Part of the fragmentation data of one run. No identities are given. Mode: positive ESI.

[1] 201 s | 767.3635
strong (>30%): 240.0777 241.0856
medium (5-30%): 73.0288 239.0700 242.0895 253.0857 265.0851 319.0971
weak (<5%): 85.0286 115.0389 133.0493 151.0753 277.0848 283.0955

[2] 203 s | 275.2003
strong (>30%): 81.0703 91.0546 93.0702 95.0858 105.0700 107.0857 119.0855 133.1011 147.1166 275.2003
medium (5-30%): 67.0548 121.1012 131.0854 145.1010

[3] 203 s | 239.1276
strong (>30%): 107.0857 133.1010 135.1167 161.0959 179.1064
medium (5-30%): 93.0702 105.0700 121.0648 151.1118 180.1098
weak (<5%): 109.1017 123.0442 137.0596 207.0654

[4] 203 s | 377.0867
strong (>30%): 362.0627 377.0863
medium (5-30%): 169.0493 302.0421 316.0571 317.0650 331.0443 333.0586 344.0515 345.0587 347.0392 361.0547 363.0656
weak (<5%): 346.2478

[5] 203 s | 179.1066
strong (>30%): 107.0857 133.1011 161.0959 179.1064
medium (5-30%): 93.0702 105.0700 119.0856 121.0648 134.9560 135.1167 137.0597 155.9743 174.9846
weak (<5%): 150.9509

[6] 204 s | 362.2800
strong (>30%): 60.0563 69.0340 81.0703 93.0702 107.0857 109.0650 151.1116 210.1599 362.2797
medium (5-30%): 97.0650 109.1013 123.1169 133.1011 212.1754

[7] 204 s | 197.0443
strong (>30%): 182.0207 197.0442
medium (5-30%): 136.0153 154.0259 164.0101
weak (<5%): 137.0235 153.0179 179.1064 183.0242

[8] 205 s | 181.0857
strong (>30%): 181.0856
medium (5-30%): 83.0495 93.0702 121.0648 153.0908 163.0751 171.0648
weak (<5%): 95.0857 125.0596 125.0961 135.0803 138.0312 138.0676 149.0596

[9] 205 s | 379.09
strong (>30%): 362.0589 363.0654 364.0682 379.0919
medium (5-30%): 302.0381 317.0610 318.0661 330.0325 331.0400 332.0477 333.0520 345.0562 346.0623 348.0424

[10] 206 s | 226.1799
strong (>30%): 81.0703 83.0859 95.0858 97.1015 107.0857 121.1013 163.1480 180.1744
medium (5-30%): 55.0549 67.0548 69.0704 93.0702 97.0651 226.1799

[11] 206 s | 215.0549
strong (>30%): 197.0443
medium (5-30%): 182.0206 198.0488 200.0310
weak (<5%): 95.0858 145.1016 197.1318 215.0520

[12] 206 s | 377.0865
strong (>30%): 347.0392 361.0550 362.0626 377.0863
medium (5-30%): 301.0336 316.0570 317.0644 329.0290 331.0445 333.0595 344.0520 345.0596 363.0660
weak (<5%): 176.0465

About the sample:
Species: Euphorbiaceae
Mass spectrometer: Q-Exactive Plus
Preparation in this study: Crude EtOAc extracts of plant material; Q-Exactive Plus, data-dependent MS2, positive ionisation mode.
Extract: ethyl acetate
Setting: New Caledonia
Material: plant crude extract
Method: Q-Exactive Plus, ddMS2, positive mode
Dataset: New Caledonian Euphorbiaceae part1
Repository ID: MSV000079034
